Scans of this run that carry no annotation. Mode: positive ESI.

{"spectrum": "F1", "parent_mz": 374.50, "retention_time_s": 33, "peak_list": [[73.0460, 11], [149.0209, 26], [199.9252, 14], [266.9997, 60], [267.9992, 17], [268.9943, 18], [355.0710, 100], [356.0681, 34], [357.0686, 22], [371.0979, 39]]}

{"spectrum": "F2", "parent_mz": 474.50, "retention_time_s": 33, "peak_list": [[112.8969, 20], [147.0663, 55], [207.0351, 52], [221.0855, 60], [281.0536, 25], [341.0208, 100], [342.0188, 34], [429.0930, 41], [445.1242, 47], [447.1182, 29]]}

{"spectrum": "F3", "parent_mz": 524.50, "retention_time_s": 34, "peak_list": [[147.0664, 16], [221.0859, 20], [281.0523, 100], [282.0529, 30], [283.0518, 17], [415.0395, 27], [503.1119, 20], [506.1036, 13], [519.1393, 32], [520.1540, 13]]}

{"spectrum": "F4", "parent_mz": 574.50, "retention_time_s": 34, "peak_list": [[112.8960, 60], [212.8489, 57], [221.0789, 63], [260.7570, 40], [262.7627, 74], [336.6895, 52], [416.7296, 43], [551.2097, 66], [552.2178, 100], [553.2416, 66]]}

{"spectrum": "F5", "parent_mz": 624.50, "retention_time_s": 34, "peak_list": [[221.0867, 17], [266.9995, 9], [281.0534, 11], [355.0673, 60], [356.0706, 22], [357.0597, 12], [610.1853, 100], [611.1848, 49], [612.1856, 51], [613.1758, 22]]}

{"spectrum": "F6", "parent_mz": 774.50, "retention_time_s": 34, "peak_list": [[112.8959, 23], [114.8916, 16], [262.7571, 41], [484.5581, 29], [488.5511, 19], [758.2203, 100], [759.2280, 54], [760.2158, 93], [760.2644, 19], [762.1905, 46]]}

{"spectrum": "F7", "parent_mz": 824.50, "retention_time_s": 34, "peak_list": [[112.8958, 100], [114.8910, 29], [336.6774, 44], [470.5767, 31], [542.4825, 26], [544.5058, 26], [594.4564, 28], [632.4336, 35], [708.3554, 23], [822.2274, 24]]}

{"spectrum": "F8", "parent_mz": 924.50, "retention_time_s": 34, "peak_list": [[112.8947, 28], [634.4489, 42], [636.4125, 28], [692.3860, 52], [694.3873, 46], [708.3442, 29], [710.3423, 56], [906.2656, 66], [908.2738, 67], [922.0140, 100]]}

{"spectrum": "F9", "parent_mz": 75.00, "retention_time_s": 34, "peak_list": [[51.0235, 6], [53.0021, 11], [57.0329, 6], [58.0305, 6], [59.0494, 100], [60.0501, 10], [61.0315, 15], [65.0379, 11], [69.0448, 28], [73.0655, 8]]}

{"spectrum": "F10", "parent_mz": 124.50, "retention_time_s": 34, "peak_list": [[58.0647, 52], [59.0485, 96], [59.0714, 26], [61.0643, 24], [65.0377, 54], [77.0371, 32], [79.0524, 27], [91.0536, 46], [118.0841, 100], [121.0270, 26]]}

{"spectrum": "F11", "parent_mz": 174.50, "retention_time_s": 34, "peak_list": [[55.0546, 43], [65.0396, 39], [69.0694, 40], [77.0395, 58], [84.9602, 49], [91.0556, 72], [128.0640, 43], [141.0696, 56], [149.0250, 100], [163.0375, 41]]}

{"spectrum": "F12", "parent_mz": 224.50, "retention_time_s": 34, "peak_list": [[69.0708, 17], [111.1182, 18], [129.0687, 20], [149.0243, 49], [159.0679, 23], [165.0580, 23], [205.1591, 100], [206.1618, 18], [219.1772, 46], [220.1817, 43]]}

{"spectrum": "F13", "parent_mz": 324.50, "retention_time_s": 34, "peak_list": [[69.0703, 29], [111.1142, 41], [112.8947, 72], [114.8938, 38], [197.9288, 100], [199.1739, 73], [209.0231, 32], [257.2556, 27], [317.1190, 46], [321.9105, 70]]}

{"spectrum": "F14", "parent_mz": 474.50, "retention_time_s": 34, "peak_list": [[221.0869, 40], [295.1030, 29], [341.0190, 99], [342.0175, 40], [369.1218, 38], [429.0907, 100], [430.0912, 32], [445.1184, 69], [446.1214, 40], [447.1217, 31]]}

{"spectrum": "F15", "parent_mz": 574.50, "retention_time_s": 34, "peak_list": [[112.8937, 86], [114.8904, 72], [221.0795, 65], [222.0849, 100], [223.0680, 71], [260.7601, 86], [262.7607, 54], [295.0968, 51], [336.6800, 87], [338.6886, 65]]}

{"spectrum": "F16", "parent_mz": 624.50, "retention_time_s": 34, "peak_list": [[221.0844, 19], [281.0482, 17], [355.0668, 99], [356.0710, 22], [357.0656, 17], [610.1858, 100], [611.1843, 71], [612.1815, 55], [613.1860, 21], [614.1904, 17]]}

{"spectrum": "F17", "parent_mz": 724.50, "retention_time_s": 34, "peak_list": [[112.8976, 100], [260.7575, 46], [262.7627, 35], [334.6928, 33], [338.6867, 63], [488.5687, 40], [702.3898, 76], [706.4174, 29], [710.4392, 29], [712.3564, 38]]}

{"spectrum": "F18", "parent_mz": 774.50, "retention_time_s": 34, "peak_list": [[112.8962, 20], [114.8945, 15], [281.0521, 25], [336.6803, 19], [503.1058, 16], [758.2208, 100], [759.2419, 28], [760.2140, 52], [761.2230, 27], [762.2302, 18]]}

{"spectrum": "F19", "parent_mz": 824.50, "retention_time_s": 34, "peak_list": [[112.8954, 100], [114.8941, 77], [355.0663, 76], [356.0832, 67], [472.5516, 39], [608.5317, 44], [674.3709, 46], [806.2818, 50], [813.3226, 96], [814.2814, 96]]}

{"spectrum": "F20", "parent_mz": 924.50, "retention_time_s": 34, "peak_list": [[112.8973, 72], [114.8960, 52], [692.3793, 100], [706.3777, 61], [708.3630, 61], [784.2908, 46], [884.2375, 59], [906.3025, 75], [908.2933, 50], [922.0466, 55]]}

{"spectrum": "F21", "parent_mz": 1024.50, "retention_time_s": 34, "peak_list": [[112.8967, 99], [114.8950, 61], [876.2065, 56], [1004.0870, 89], [1006.0736, 75], [1008.0838, 60], [1010.1669, 100], [1012.0798, 50], [1014.0910, 70], [1018.3433, 50]]}

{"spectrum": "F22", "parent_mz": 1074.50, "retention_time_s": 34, "peak_list": [[112.8962, 41], [114.8928, 18], [824.2776, 22], [860.3265, 23], [864.2869, 30], [917.2060, 23], [1025.1415, 33], [1047.1061, 33], [1055.2653, 100], [1055.2928, 42]]}

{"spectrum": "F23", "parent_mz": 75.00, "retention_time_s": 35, "peak_list": [[51.0225, 11], [53.0018, 18], [55.0556, 6], [58.0349, 7], [58.0666, 8], [59.0499, 100], [60.0496, 9], [61.0291, 16], [65.0395, 15], [69.0454, 19]]}

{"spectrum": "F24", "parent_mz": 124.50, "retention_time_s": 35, "peak_list": [[58.0659, 48], [59.0500, 44], [65.0385, 42], [73.0650, 17], [77.0381, 16], [91.0546, 19], [115.0516, 14], [118.0865, 100], [119.0882, 21], [121.0300, 19]]}

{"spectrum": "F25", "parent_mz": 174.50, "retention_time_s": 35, "peak_list": [[65.0388, 66], [69.0689, 59], [77.0385, 71], [84.9599, 56], [91.0546, 80], [93.0679, 47], [105.0337, 46], [115.0562, 46], [121.0278, 48], [149.0250, 100]]}

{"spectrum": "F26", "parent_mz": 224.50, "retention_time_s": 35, "peak_list": [[69.0700, 22], [91.0524, 29], [129.0682, 28], [149.0228, 64], [159.0669, 26], [165.0541, 31], [205.1569, 100], [214.0874, 19], [219.1728, 53], [220.1820, 36]]}

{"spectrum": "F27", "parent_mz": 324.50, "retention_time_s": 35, "peak_list": [[112.8964, 47], [114.8942, 29], [197.9286, 100], [199.1732, 48], [207.0359, 25], [281.0555, 25], [287.2098, 28], [297.2376, 25], [317.1180, 40], [318.1191, 30]]}

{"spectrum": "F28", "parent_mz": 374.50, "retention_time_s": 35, "peak_list": [[73.0470, 39], [149.0245, 64], [250.9662, 29], [265.0259, 27], [267.0007, 100], [268.0014, 31], [355.0710, 87], [356.0686, 37], [357.0724, 33], [371.1080, 33]]}

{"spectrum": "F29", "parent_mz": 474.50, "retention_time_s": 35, "peak_list": [[73.0456, 27], [112.8938, 31], [147.0642, 45], [207.0317, 49], [221.0850, 52], [281.0515, 37], [341.0179, 100], [342.0216, 27], [429.0898, 35], [445.1207, 37]]}

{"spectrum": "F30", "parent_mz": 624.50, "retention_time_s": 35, "peak_list": [[221.0863, 16], [266.9974, 15], [281.0481, 12], [355.0692, 54], [356.0715, 20], [357.0655, 14], [610.1837, 100], [611.1839, 59], [612.1840, 39], [613.1875, 20]]}

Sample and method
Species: Homo sapiens
Instrument: TripleTOF 5600+
Method: SWATH positive mode
Clinical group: NASH without carcinoma
Material: serum
Study: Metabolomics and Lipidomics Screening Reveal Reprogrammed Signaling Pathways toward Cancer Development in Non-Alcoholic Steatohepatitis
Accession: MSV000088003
